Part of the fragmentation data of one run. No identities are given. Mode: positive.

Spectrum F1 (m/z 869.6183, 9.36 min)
(869.618 100) (675.587 96) (217.018 40) (811.642 8) (811.601 5) (809.566 5) (681.627 4) (811.577 4) (809.518 3) (613.476 2) (680.630 2)

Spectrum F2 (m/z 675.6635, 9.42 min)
(640.628 100) (360.352 18) (675.663 7) (658.635 2)

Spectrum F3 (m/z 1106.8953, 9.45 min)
(1106.893 100) (703.515 36) (369.352 34) (1071.856 5) (403.247 3) (421.258 2) (1089.864 2) (1089.900 1) (385.240 1) (243.210 1) (263.237 1) (347.257 1) (405.264 1) (685.501 1)

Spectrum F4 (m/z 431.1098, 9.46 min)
(237.083 100) (195.036 71) (116.968 18) (431.113 10) (134.978 3)

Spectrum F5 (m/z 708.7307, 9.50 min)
(708.731 100) (369.354 14) (691.590 8) (59.063 8) (691.474 6) (673.577 3) (673.605 3) (703.592 3) (393.338 2) (673.628 2) (411.357 2) (367.333 1) (435.395 1) (407.335 1)

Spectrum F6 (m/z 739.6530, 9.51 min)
(739.656 100) (59.063 11) (522.460 10) (440.383 4) (521.453 4) (439.380 4) (493.428 3) (494.431 2) (704.565 2) (496.452 2) (468.417 2) (680.488 1) (467.399 1) (737.312 1)

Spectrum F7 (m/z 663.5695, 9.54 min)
(369.352 100) (663.564 91) (295.228 34) (277.219 17) (551.335 10) (607.380 7) (495.269 6) (243.214 6) (179.143 4) (247.244 3) (294.214 3) (175.144 3) (233.221 3) (161.132 3)

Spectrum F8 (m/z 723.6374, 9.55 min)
(723.630 100) (59.063 10) (688.644 3) (663.533 2) (608.574 2) (663.504 1) (323.226 1) (582.563 1) (529.416 1) (495.438 1) (341.236 1)

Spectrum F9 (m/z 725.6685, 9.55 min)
(725.664 100) (59.062 15) (666.477 14) (707.719 6) (542.486 6) (690.653 2) (524.479 1) (451.394 1) (566.511 1)

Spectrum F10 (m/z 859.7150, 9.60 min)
(859.727 100) (576.509 8) (550.485 5) (842.692 5) (575.504 5) (184.074 5) (549.488 5) (548.468 4) (547.477 3) (195.037 3) (548.487 3) (550.510 2) (600.506 2) (572.461 2)

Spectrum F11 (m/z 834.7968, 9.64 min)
(575.501 100) (603.533 78) (834.789 68) (523.471 40) (577.520 33) (549.488 19) (817.684 17) (547.470 13) (561.444 5) (184.074 5) (59.063 4) (589.480 3) (758.732 3) (775.529 3)

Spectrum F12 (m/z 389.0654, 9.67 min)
(195.036 100) (116.968 27) (371.055 17) (389.064 5) (134.978 4)

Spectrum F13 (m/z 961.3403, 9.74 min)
(961.353 100) (943.714 45) (59.063 42) (943.805 12) (431.310 11) (265.253 9) (649.522 5)

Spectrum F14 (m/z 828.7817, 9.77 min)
(810.768 100) (828.778 90) (264.269 17) (530.525 16) (811.687 9) (599.498 9) (601.516 9) (575.501 8) (548.540 7) (531.440 7) (573.487 7) (561.485 7) (184.075 5) (519.441 5)

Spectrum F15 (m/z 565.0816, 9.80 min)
(371.055 100) (195.036 29) (329.006 15) (565.085 7) (310.996 7) (353.046 5) (268.954 3) (116.969 2)

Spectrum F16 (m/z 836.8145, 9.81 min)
(577.517 100) (836.805 33) (549.488 19) (575.497 4) (563.465 4) (819.688 3) (537.449 3) (777.571 3) (532.735 3) (777.604 3) (184.070 3) (605.552 2) (533.759 2) (653.609 2)

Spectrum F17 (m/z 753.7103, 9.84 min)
(59.062 100) (552.499 85) (552.520 79) (551.520 55) (522.463 38) (480.403 28) (570.526 26) (521.443 20) (454.400 18) (735.735 17) (479.428 14) (469.361 14) (694.537 11) (510.460 10)

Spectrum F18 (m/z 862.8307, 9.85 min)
(862.827 100) (603.532 64) (575.501 48) (563.472 5) (549.483 4) (845.715 4) (59.063 3) (577.527 3) (601.515 3) (579.534 3) (552.498 2) (547.469 2) (551.493 2) (574.497 2)

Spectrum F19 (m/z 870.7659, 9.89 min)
(853.718 100) (575.495 83) (574.491 78) (573.481 75) (572.474 52) (599.495 48) (597.480 37) (598.491 34) (596.474 25) (601.509 20) (571.472 18) (600.506 15) (577.510 13) (576.510 13)

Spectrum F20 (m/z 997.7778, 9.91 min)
(429.371 100) (997.786 24) (195.036 15) (445.365 7) (915.683 4) (184.073 3) (369.121 3) (196.036 3) (430.373 3) (221.083 3) (835.679 2) (824.695 2) (295.105 2)

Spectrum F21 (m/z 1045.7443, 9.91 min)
(195.036 100) (1045.740 96) (116.968 7) (899.720 6) (862.777 5) (900.705 5) (875.701 3)

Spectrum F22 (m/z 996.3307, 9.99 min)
(996.330 100) (195.037 58) (295.106 11) (221.086 10) (297.095 8) (674.544 6) (196.042 6) (875.719 5) (849.685 5) (649.509 5) (650.509 4) (281.051 4) (674.511 4) (116.968 4)

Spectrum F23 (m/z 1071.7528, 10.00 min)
(195.037 100) (1071.753 85) (877.713 17) (116.968 5) (849.702 4) (950.736 4) (950.707 3) (876.704 2) (901.732 2)

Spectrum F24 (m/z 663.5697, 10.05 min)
(369.351 100) (663.567 76) (607.398 16) (495.264 14) (551.330 14) (295.227 11) (147.118 7) (439.204 4) (551.305 4) (383.149 3) (203.173 3) (277.212 3) (233.224 3) (149.133 3)

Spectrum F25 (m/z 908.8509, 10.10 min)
(587.504 100) (890.828 91) (611.502 58) (891.742 54) (623.503 29) (561.489 22) (599.499 20) (649.518 18) (610.595 17) (589.517 12) (575.507 12) (337.273 11) (613.517 9) (262.254 7)

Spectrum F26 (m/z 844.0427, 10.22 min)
(523.467 100) (577.508 79) (826.801 73) (546.570 64) (547.473 51) (544.565 51) (184.075 43) (576.504 35) (826.729 31) (786.605 31) (599.495 27) (577.524 26) (544.541 25) (571.456 17)

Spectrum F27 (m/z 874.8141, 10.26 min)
(577.507 100) (576.504 100) (601.508 90) (857.748 86) (600.505 85) (575.499 64) (599.502 31) (574.491 26) (603.525 19) (579.524 18) (578.521 17) (602.521 15) (839.738 11) (573.486 8)

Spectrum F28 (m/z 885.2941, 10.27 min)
(885.285 100) (580.828 37) (866.829 31) (612.887 29) (581.834 22) (878.732 22) (867.832 18) (563.505 15) (613.895 11) (587.508 11) (589.522 9) (564.509 9) (867.750 8) (586.593 8)

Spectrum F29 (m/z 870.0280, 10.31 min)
(572.573 100) (573.489 49) (575.504 41) (597.488 29) (852.821 19) (811.601 18) (853.734 15) (598.583 14) (599.513 13) (571.468 13) (250.251 12) (603.532 12) (597.463 11) (572.475 10)

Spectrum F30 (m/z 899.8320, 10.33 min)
(882.760 100) (602.520 98) (600.505 88) (601.518 76) (599.503 65) (604.537 46) (603.536 28) (626.523 24) (576.507 21) (864.751 17) (598.492 16) (575.504 12) (625.520 11) (597.487 8)

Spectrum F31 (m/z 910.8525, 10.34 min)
(589.519 100) (892.847 75) (893.759 32) (623.503 25) (613.519 23) (630.618 14) (612.607 13) (611.502 12) (625.519 10) (591.533 10) (563.502 9) (287.238 8) (601.518 8) (264.269 7)

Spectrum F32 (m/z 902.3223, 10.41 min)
(602.518 100) (902.318 82) (603.527 54) (597.861 50) (604.534 43) (601.515 42) (613.891 25) (884.764 21) (580.526 13) (579.515 12) (578.529 11) (627.527 9) (628.520 7) (579.539 6)

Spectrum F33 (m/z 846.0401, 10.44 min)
(549.490 100) (546.568 92) (369.351 82) (601.522 75) (573.506 51) (547.465 43) (828.830 41) (829.723 36) (600.575 31) (548.485 28) (828.790 27) (575.507 26) (575.532 23) (787.600 22)

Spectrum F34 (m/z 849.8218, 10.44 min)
(576.506 100) (552.506 75) (575.502 74) (551.503 53) (550.491 46) (578.522 33) (549.488 28) (577.518 17) (604.539 15) (832.747 7) (603.535 6) (847.039 4) (263.238 4) (313.274 3)

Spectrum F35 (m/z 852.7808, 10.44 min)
(852.782 100) (578.515 26) (579.515 21) (577.513 17) (552.505 14) (576.507 14) (553.510 11) (554.515 10) (551.501 8) (555.516 7) (575.504 6) (550.491 5) (580.533 4) (549.493 3)

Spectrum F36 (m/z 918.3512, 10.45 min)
(613.890 100) (918.349 64) (612.885 28) (614.899 28) (611.907 4) (915.400 2) (615.896 2)

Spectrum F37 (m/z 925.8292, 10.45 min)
(604.538 100) (603.535 58) (908.778 51) (626.522 33) (628.538 28) (624.507 26) (625.517 16) (652.538 16) (578.523 15) (623.504 13) (627.535 13) (287.238 11) (577.518 9) (269.227 7)

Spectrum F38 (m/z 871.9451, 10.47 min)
(575.506 100) (574.485 93) (572.587 82) (576.499 73) (854.731 72) (598.484 71) (854.843 67) (573.489 60) (599.497 52) (598.586 51) (813.644 47) (574.594 43) (572.565 40) (854.793 28)

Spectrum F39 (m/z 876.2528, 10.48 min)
(602.522 100) (578.521 86) (576.506 86) (577.515 58) (575.503 48) (601.519 47) (603.526 23) (579.526 17) (858.763 14) (604.537 6) (859.762 5) (263.238 3) (840.750 3) (265.254 2)

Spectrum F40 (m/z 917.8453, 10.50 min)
(613.891 100) (612.886 55) (614.897 14) (611.881 5) (59.064 4)

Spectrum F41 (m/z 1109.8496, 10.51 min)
(253.091 100) (195.036 22) (915.803 13) (59.064 6) (1109.858 6) (879.731 2)

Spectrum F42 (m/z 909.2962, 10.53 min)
(909.294 100) (606.846 17) (605.843 16) (607.857 15) (608.859 14) (604.839 12) (609.860 10) (610.873 8) (611.874 5) (612.888 3) (563.506 3) (628.533 1) (627.534 1) (537.497 1)

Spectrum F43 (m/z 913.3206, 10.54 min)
(913.319 100) (609.865 32) (608.859 28) (610.872 26) (611.878 18) (612.885 11) (894.857 8) (613.891 4) (591.534 4) (895.865 4) (607.854 3) (592.535 2) (264.269 2) (614.623 2)

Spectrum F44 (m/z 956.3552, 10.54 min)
(956.362 100) (59.063 7) (100.113 2) (608.856 1) (938.894 1) (674.496 1) (611.870 1) (920.838 1) (920.884 1)

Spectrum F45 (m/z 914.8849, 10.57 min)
(615.533 100) (617.549 92) (601.518 75) (897.785 36) (610.872 33) (611.878 31) (896.872 30) (612.886 18) (627.534 17) (634.647 15) (589.518 15) (632.634 14) (603.535 10) (591.532 9)

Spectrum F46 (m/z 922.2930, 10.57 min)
(922.297 100) (616.897 3) (601.524 3) (577.514 3) (615.899 2) (614.892 2) (617.896 1) (633.853 1) (623.506 1) (578.523 1) (575.497 1) (649.510 1) (625.522 1) (606.544 1)

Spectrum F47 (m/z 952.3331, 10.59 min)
(653.549 100) (603.535 80) (935.804 73) (679.563 27) (651.529 21) (655.562 20) (606.553 19) (604.536 18) (605.547 18) (577.516 15) (650.520 9) (917.799 8) (652.540 8) (629.540 8)

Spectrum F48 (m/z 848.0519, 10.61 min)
(575.502 100) (369.352 94) (549.488 68) (574.492 52) (551.509 38) (576.512 34) (550.486 32) (577.512 30) (548.582 28) (830.740 23) (602.525 23) (548.488 17) (552.493 17) (830.803 16)

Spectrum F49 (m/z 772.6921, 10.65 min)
(772.694 100) (100.114 32) (343.195 27) (344.197 26) (370.354 12) (83.088 4) (184.077 3) (755.586 3) (195.042 2) (369.349 2) (133.099 1)

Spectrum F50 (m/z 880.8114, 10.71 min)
(880.812 100) (580.528 18) (579.524 16) (581.530 12) (606.546 12) (607.549 10) (578.521 8) (605.543 8) (604.540 3) (582.545 2) (577.520 2) (369.353 2) (863.780 1) (583.550 1)

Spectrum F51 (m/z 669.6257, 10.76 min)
(371.359 100) (370.356 82) (669.628 56) (372.363 47) (369.352 23) (161.133 2) (147.117 2) (162.137 2) (148.121 2)

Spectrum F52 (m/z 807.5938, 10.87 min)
(747.557 100) (369.353 36) (319.195 16) (748.567 13) (379.219 11) (184.074 7) (748.541 6) (370.350 3)

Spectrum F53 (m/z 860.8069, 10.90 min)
(860.802 100) (603.532 47) (563.540 40) (587.538 35) (561.521 22) (577.520 21) (575.505 12) (843.776 12) (565.554 8) (601.519 5) (589.553 4) (573.477 3) (265.248 2) (537.528 1)

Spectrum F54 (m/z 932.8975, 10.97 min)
(633.578 100) (603.532 71) (635.590 39) (631.562 38) (632.564 27) (634.582 18) (605.540 16) (630.547 14) (659.595 13) (602.519 13) (604.541 11) (915.808 10) (575.502 8) (607.554 7)

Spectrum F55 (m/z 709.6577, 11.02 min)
(709.657 100) (59.063 41) (700.927 1) (369.352 1)

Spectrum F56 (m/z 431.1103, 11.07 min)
(237.084 100) (195.036 68) (116.969 17) (431.112 8) (134.979 3)

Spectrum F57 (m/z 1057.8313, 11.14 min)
(1057.834 100) (195.036 76) (1040.992 20) (116.967 4) (758.733 4) (391.285 4) (784.762 3) (972.790 3) (756.727 2) (972.823 2) (899.810 2) (963.847 2) (392.283 2)

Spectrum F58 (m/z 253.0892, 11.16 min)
(195.036 100) (116.969 72) (59.063 44) (253.090 11) (134.979 6) (114.953 3) (88.938 3) (152.989 2)

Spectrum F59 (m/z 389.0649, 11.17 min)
(195.037 100) (116.969 28) (371.056 21) (389.064 6) (134.978 3)

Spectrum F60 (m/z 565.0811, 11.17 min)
(371.055 100) (195.036 27) (329.008 13) (565.085 9) (310.997 6) (268.948 3) (353.043 2) (116.970 2)

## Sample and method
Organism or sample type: Homo sapiens
Material: fasted plasma
Clinical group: healthy control
Method: positive mode QTOF
Data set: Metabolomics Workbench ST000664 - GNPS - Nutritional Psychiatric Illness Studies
